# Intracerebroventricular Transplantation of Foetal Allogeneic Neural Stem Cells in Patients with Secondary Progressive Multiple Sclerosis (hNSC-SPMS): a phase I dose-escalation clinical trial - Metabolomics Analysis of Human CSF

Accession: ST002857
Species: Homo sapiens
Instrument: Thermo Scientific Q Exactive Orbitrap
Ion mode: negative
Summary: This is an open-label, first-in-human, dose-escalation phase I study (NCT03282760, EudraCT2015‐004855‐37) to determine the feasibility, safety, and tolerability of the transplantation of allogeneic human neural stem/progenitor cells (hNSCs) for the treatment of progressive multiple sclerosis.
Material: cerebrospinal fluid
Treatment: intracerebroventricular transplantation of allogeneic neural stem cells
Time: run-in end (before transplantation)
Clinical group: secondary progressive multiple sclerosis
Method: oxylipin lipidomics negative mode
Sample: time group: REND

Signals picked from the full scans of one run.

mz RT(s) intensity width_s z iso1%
236.140 30 3.4e4 8 - -
175.861 30 2.4e4 13 - -
157.097 30 2.2e4 4 - -
261.851 30 2.1e4 4 - -
209.129 30 2.0e4 2 - -
132.066 31 2.6e4 4 - -
223.120 31 2.4e4 8 - -
184.097 31 2.4e4 3 - -
391.073 31 2.2e4 7 - -
275.152 31 2.0e4 2 - -
139.087 31 2.0e4 5 - -
222.125 31 3.6e4 11 - -
219.125 31 2.9e4 6 - -
248.141 31 2.6e4 5 - -
128.071 31 2.6e4 9 - -
146.970 32 5.5e4 4 - -
136.939 32 1.3e5 4 - -
320.887 32 8.0e4 3 - -
201.025 32 2.6e4 3 - -
225.897 32 2.3e4 6 - -
308.906 32 6.7e4 3 - -
434.867 32 5.5e4 2 - -
235.922 32 4.1e4 3 - -
216.995 32 3.9e4 3 - -
421.837 32 3.5e4 3 - -
289.923 32 3.2e4 3 - -
225.124 32 2.5e4 5 - -
597.011 32 2.5e4 3 - -
354.892 32 2.5e4 2 - -
418.890 33 1.9e5 3 1 29
290.934 33 1.5e5 3 - -
232.923 33 1.2e5 4 - -
155.978 33 8.9e4 4 - -
286.958 33 7.3e4 3 - -
516.898 33 7.1e4 3 - -
458.869 33 6.9e4 2 - -
470.905 33 6.5e4 3 - -
200.989 33 6.3e4 4 - -
248.919 33 5.5e4 3 - -
376.910 33 5.4e4 2 - -
308.886 33 5.3e4 3 - -
416.910 33 4.5e4 2 - -
391.884 33 4.5e4 2 - -
175.968 33 4.4e4 4 - -
260.942 33 4.3e4 3 - -
405.864 33 4.0e4 2 - -
344.888 33 4.0e4 2 - -
517.899 33 4.0e4 1 - -
532.871 33 3.8e4 1 - -
300.973 33 3.6e4 3 - -
266.885 33 3.5e4 2 - -
296.877 33 3.5e4 3 - -
212.005 33 3.2e4 2 - -
343.001 33 3.0e4 1 - -
172.993 33 2.8e4 2 - -
332.963 33 2.6e4 1 - -
276.914 33 2.6e5 4 1 14
322.942 33 2.5e5 3 1 33
284.996 33 2.2e5 3 1 29
164.934 33 2.0e5 4 1 14
307.907 33 2.0e5 4 - -
500.921 33 1.9e5 3 1 52
389.887 33 1.8e5 3 - -
384.961 33 1.6e5 3 1 41
358.945 33 1.5e5 3 - -
276.954 33 1.2e5 3 - -
472.925 33 1.1e5 2 1 50
302.930 33 1.1e5 3 - -
421.888 33 9.8e4 3 - -
289.949 33 8.5e4 3 - -
294.880 33 7.7e4 3 - -
529.091 33 7.6e4 3 1 51
269.960 33 7.5e4 3 - -
263.918 33 7.3e4 3 - -
256.964 33 7.3e4 3 - -
243.980 33 7.0e4 3 - -
139.983 33 6.7e4 3 - -
234.935 33 6.5e4 3 - -
154.983 33 6.3e4 3 - -
253.965 33 6.2e4 3 - -
359.946 33 6.2e4 2 - -
279.912 33 6.0e4 4 - -
314.970 33 5.8e4 3 - -
422.887 33 5.7e4 3 - -
503.867 33 5.2e4 2 - -
305.927 33 5.0e4 3 - -
330.975 33 5.0e4 2 - -
260.919 33 4.9e4 3 - -
459.871 33 4.8e4 3 - -
230.909 33 4.5e4 3 - -
518.896 33 4.5e4 2 - -
280.913 33 4.5e4 3 - -
427.933 33 4.3e4 2 - -
247.031 33 4.2e4 3 - -
310.986 33 4.2e4 2 - -
598.008 33 4.0e4 4 - -
401.951 33 3.8e4 2 - -
369.960 33 3.7e4 2 - -
534.869 33 3.6e4 2 - -
197.005 33 3.6e4 3 - -
266.925 33 3.6e4 2 - -
452.948 33 3.5e4 3 - -
143.019 33 3.5e4 3 - -
331.001 33 3.5e4 2 - -
400.938 33 3.2e4 2 - -
189.008 33 3.2e4 3 - -
670.029 33 3.0e4 3 - -
299.011 33 3.0e4 3 - -
290.941 33 2.9e4 2 - -
231.036 33 2.9e4 2 - -
160.841 33 2.8e4 3 - -
171.014 34 2.8e5 4 1 13
131.983 34 2.7e5 4 1 11
203.004 34 2.4e5 4 1 12
114.987 34 2.4e5 5 1 13
129.003 34 1.8e5 4 - -
217.020 34 1.3e5 4 - -
255.980 34 1.0e5 3 1 29
216.969 34 9.3e4 3 - -
278.925 34 9.2e4 3 - -
126.988 34 8.9e4 4 - -
184.903 34 8.4e4 4 - -
294.947 34 7.2e4 3 - -
398.976 34 6.3e4 2 - -
102.987 34 6.3e4 4 - -
316.985 34 6.3e4 3 - -
361.892 34 6.2e4 3 - -
390.917 34 6.1e4 2 - -
360.942 34 5.9e4 2 - -
142.983 34 5.5e4 3 - -
247.911 34 4.9e4 3 - -
426.919 34 4.8e4 2 - -
313.922 34 4.7e4 3 - -
297.878 34 4.5e4 3 - -
243.036 34 4.4e4 3 - -
309.905 34 4.2e4 3 - -
168.998 34 4.2e4 3 - -
680.057 34 4.1e4 4 - -
229.020 34 4.0e4 3 - -
302.914 34 3.8e4 2 - -
378.908 34 3.8e4 2 - -
330.949 34 3.7e4 2 - -
498.941 34 3.6e4 2 - -
185.030 34 3.5e4 3 - -
392.895 34 3.5e4 1 - -
200.005 34 3.4e4 3 - -
361.943 34 3.4e4 2 - -
423.886 34 3.3e4 2 - -
260.951 34 3.3e4 2 - -
381.054 34 3.3e4 2 - -
287.970 34 3.3e4 3 - -
475.924 34 3.3e4 1 - -
261.047 34 3.2e4 3 - -
455.929 34 3.0e4 2 - -
210.950 34 2.9e4 3 - -
255.135 34 2.8e4 9 - -
120.954 34 1.4e5 4 - -
208.961 34 1.2e5 4 - -
164.944 34 9.9e4 4 - -
231.916 34 7.7e4 3 - -
122.951 34 4.9e4 3 - -
298.884 34 4.6e4 3 - -
236.932 34 4.2e4 3 - -
265.878 34 3.6e4 3 - -
273.911 34 3.2e4 3 - -
258.979 34 2.6e4 8 - -
426.932 34 9.3e4 3 - -
412.876 34 6.5e4 3 - -
457.875 34 5.8e4 3 - -
428.930 34 5.4e4 3 - -
540.914 34 3.9e4 2 - -
195.113 34 2.5e4 8 - -
340.947 35 2.9e5 1 1 25
343.894 35 1.2e5 2 - -
259.079 35 9.2e4 1 - -
356.924 35 5.3e4 4 - -
173.030 35 5.0e4 5 - -
411.881 35 1.9e5 1 - -
292.975 35 1.8e5 1 - -
270.992 35 1.4e5 2 - -
159.981 35 1.2e5 6 - -
242.943 35 1.1e5 2 - -
338.980 35 8.4e4 2 - -
306.990 35 8.2e4 1 - -
192.928 35 8.0e4 2 - -
285.008 35 7.2e4 2 - -
606.039 35 7.0e4 5 - -
176.092 35 3.4e4 10 - -
171.027 35 2.9e5 3 - -
680.884 35 2.6e5 1 1 38
258.916 35 1.8e5 2 - -
748.871 35 1.8e5 2 1 44
297.901 35 1.5e5 2 - -
406.967 35 1.3e5 2 - -
378.918 35 1.1e5 2 - -
261.914 35 9.5e4 2 - -
465.876 35 8.9e4 2 - -
310.931 35 8.0e4 1 - -
360.962 35 7.7e4 2 - -
446.905 35 7.3e4 2 - -
342.873 35 6.5e4 2 - -
196.971 35 5.8e4 2 - -
479.869 35 5.3e4 1 - -
142.995 35 4.8e4 2 - -
260.916 35 4.1e4 1 - -
330.899 35 3.9e4 2 - -
234.125 35 3.0e4 11 - -
496.950 36 2.8e5 2 - -
365.888 36 2.7e5 2 - -
241.092 36 1.8e5 3 - -
329.902 36 1.6e5 2 - -
307.003 36 1.5e5 2 - -
462.878 36 1.4e5 2 - -
530.865 36 1.4e5 2 - -
650.866 36 1.2e5 2 - -
254.926 36 1.2e5 2 - -
501.863 36 1.2e5 2 - -
433.875 36 1.2e5 2 - -
328.904 36 1.1e5 2 - -
322.914 36 1.1e5 2 - -
666.841 36 1.1e5 2 - -
734.828 36 1.1e5 2 - -
669.839 36 1.1e5 2 - -
582.879 36 1.1e5 2 - -
514.892 36 9.2e4 2 - -
129.975 36 8.2e4 2 - -
224.031 36 8.1e4 6 - -
601.851 36 8.1e4 2 - -
668.841 36 7.7e4 2 - -
533.864 36 7.6e4 2 - -
600.854 36 7.2e4 2 - -
532.866 36 7.0e4 2 - -
371.901 36 6.8e4 2 - -
464.878 36 6.4e4 2 - -
616.846 36 6.0e4 1 - -
358.959 36 5.5e4 2 - -
239.015 36 5.4e4 2 - -
410.860 36 5.3e4 2 - -
309.079 36 5.0e4 2 - -
290.971 36 4.8e4 2 - -
439.888 36 4.4e4 2 - -
346.958 36 4.1e4 2 - -
151.011 36 4.1e4 2 - -
202.073 36 3.1e4 2 - -
564.937 36 3.1e5 2 - -
632.925 36 2.8e5 2 - -
428.961 36 2.7e5 2 - -
700.912 36 2.4e5 2 - -
768.899 36 1.8e5 2 - -
173.103 36 1.7e5 7 - -
598.853 36 1.7e5 2 - -
194.973 36 1.4e5 3 - -
145.097 36 1.3e5 3 - -
417.048 36 1.1e5 2 - -
224.999 36 9.7e4 3 - -
445.055 36 9.5e4 2 - -
718.854 36 8.5e4 2 - -
154.995 36 6.4e4 2 - -
304.948 36 6.0e4 2 - -
398.885 36 6.0e4 2 - -
737.827 36 5.8e4 2 - -
171.001 36 4.9e4 2 - -
333.938 36 4.8e4 2 - -
736.829 36 4.5e4 1 - -
426.946 36 4.3e4 2 - -
548.858 36 4.1e4 1 - -
482.933 36 3.6e4 1 - -
747.869 36 1.8e5 1 - -
578.953 36 1.3e5 2 - -
646.940 36 1.3e5 2 - -
485.035 36 1.1e5 2 - -
222.049 36 7.7e4 2 - -
671.896 36 5.2e4 1 - -
312.019 36 5.1e4 2 - -
690.879 37 2.8e5 2 - -
400.909 37 2.4e5 2 - -
213.085 37 1.7e5 3 - -
621.010 37 1.2e5 2 - -
349.061 37 1.0e5 2 - -
513.041 37 9.7e4 2 - -
742.848 37 5.8e4 1 - -
281.073 37 4.4e4 1 - -
440.923 37 3.2e4 1 - -
332.922 37 1.8e5 2 - -
606.872 37 8.5e4 1 - -
562.802 38 1.9e5 2 - -
426.830 38 2.8e5 1 - -
236.856 38 2.7e5 5 - -
340.916 38 2.6e5 1 - -
332.855 38 2.6e5 1 - -
302.847 38 2.3e5 2 - -
292.818 38 2.2e5 5 - -
716.624 38 3.0e5 1 - -
334.852 38 2.8e5 2 - -
708.592 38 2.6e5 2 - -
270.992 38 2.6e5 2 - -
654.671 38 2.5e5 1 - -
272.929 38 2.4e5 7 - -
294.815 38 2.3e5 4 - -
386.925 38 2.0e5 1 - -
594.672 38 2.0e5 1 - -
718.621 38 1.9e5 1 - -
282.958 38 1.9e5 1 - -
652.629 38 1.5e5 2 - -
400.872 38 1.4e5 1 - -
328.966 38 1.0e5 1 - -
156.998 39 2.9e5 6 - -
704.599 39 2.9e5 2 - -
596.622 39 2.8e5 6 - -
206.908 39 2.6e5 6 - -
408.770 39 2.6e5 3 - -
634.613 39 2.4e5 6 - -
264.927 39 2.3e5 3 - -
644.643 39 2.3e5 2 - -
264.867 39 2.2e5 6 - -
350.811 39 2.1e5 2 - -
764.555 39 2.0e5 2 - -
324.823 39 1.9e5 6 - -
208.905 39 1.9e5 6 - -
468.725 39 1.9e5 6 - -
538.663 39 1.9e5 6 - -
586.641 39 1.5e5 3 - -
516.789 39 1.3e5 2 - -
326.820 39 1.3e5 3 - -
214.970 39 1.3e5 2 - -
526.684 39 3.0e5 3 - -
756.522 39 2.8e5 3 - -
594.625 39 2.5e5 6 - -
266.864 39 2.4e5 5 - -
120.954 39 2.3e5 6 - -
260.963 39 1.9e5 5 - -
257.075 39 1.9e5 6 - -
480.705 39 1.7e5 3 - -
478.707 39 1.6e5 6 - -
536.666 39 1.6e5 6 - -
164.909 39 1.5e5 3 - -
203.004 39 2.7e5 6 - -
292.807 39 2.6e5 6 - -
754.525 39 2.3e5 6 - -
687.537 39 2.1e5 3 - -
599.599 39 2.0e5 4 - -
700.559 39 1.9e5 6 - -
646.552 39 1.3e5 3 - -
294.804 40 3.0e5 6 - -
262.976 40 2.1e5 7 - -
657.558 40 2.1e5 3 - -
504.839 40 1.2e5 2 - -
154.061 40 3.1e5 16 - -
654.541 40 3.1e5 4 - -
744.498 40 3.0e5 5 - -
748.491 40 2.2e5 5 - -
730.639 40 1.7e5 6 - -
277.836 40 1.2e5 3 - -
642.601 40 2.7e5 6 - -
658.556 40 2.6e5 4 - -
518.652 40 2.2e5 6 - -
672.681 40 2.2e5 6 - -
550.773 40 1.9e5 6 - -
597.580 40 1.8e5 3 - -
627.580 40 1.7e5 3 - -
642.556 40 1.7e5 3 - -
652.544 40 3.0e5 5 - -
595.583 40 2.6e5 3 - -
594.585 40 2.5e5 5 - -
614.722 40 2.4e5 5 - -
108.901 40 2.2e5 4 - -
185.981 40 2.1e5 5 - -
741.482 40 2.1e5 4 - -
622.566 40 1.8e5 4 - -
630.532 40 1.6e5 3 - -
412.718 40 1.5e5 3 - -
582.599 40 1.5e5 4 - -
661.530 40 1.4e5 3 - -
380.890 41 3.0e5 6 - -
788.432 41 3.0e5 4 - -
624.563 41 2.8e5 5 - -
684.495 41 2.6e5 4 - -
681.524 41 2.3e5 4 - -
598.556 41 2.1e5 3 - -
728.643 41 2.0e5 6 - -
249.013 41 1.9e5 3 - -
258.832 41 1.9e5 6 - -
705.488 41 1.8e5 4 - -
692.527 41 1.8e5 5 - -
674.600 41 1.8e5 6 - -
398.695 41 1.7e5 2 - -
704.510 41 1.6e5 3 - -
147.029 41 1.6e5 6 - -
730.563 41 1.5e5 6 - -
456.654 41 2.9e5 4 - -
625.562 41 2.8e5 5 1 62
201.034 41 2.8e5 5 - -
556.687 41 2.7e5 5 - -
256.835 41 2.7e5 5 - -
530.631 41 2.6e5 5 - -
672.514 41 2.6e5 4 - -
112.922 41 2.6e5 4 - -
588.571 41 2.5e5 4 - -
582.556 41 2.4e5 4 - -
340.737 41 2.4e5 4 - -
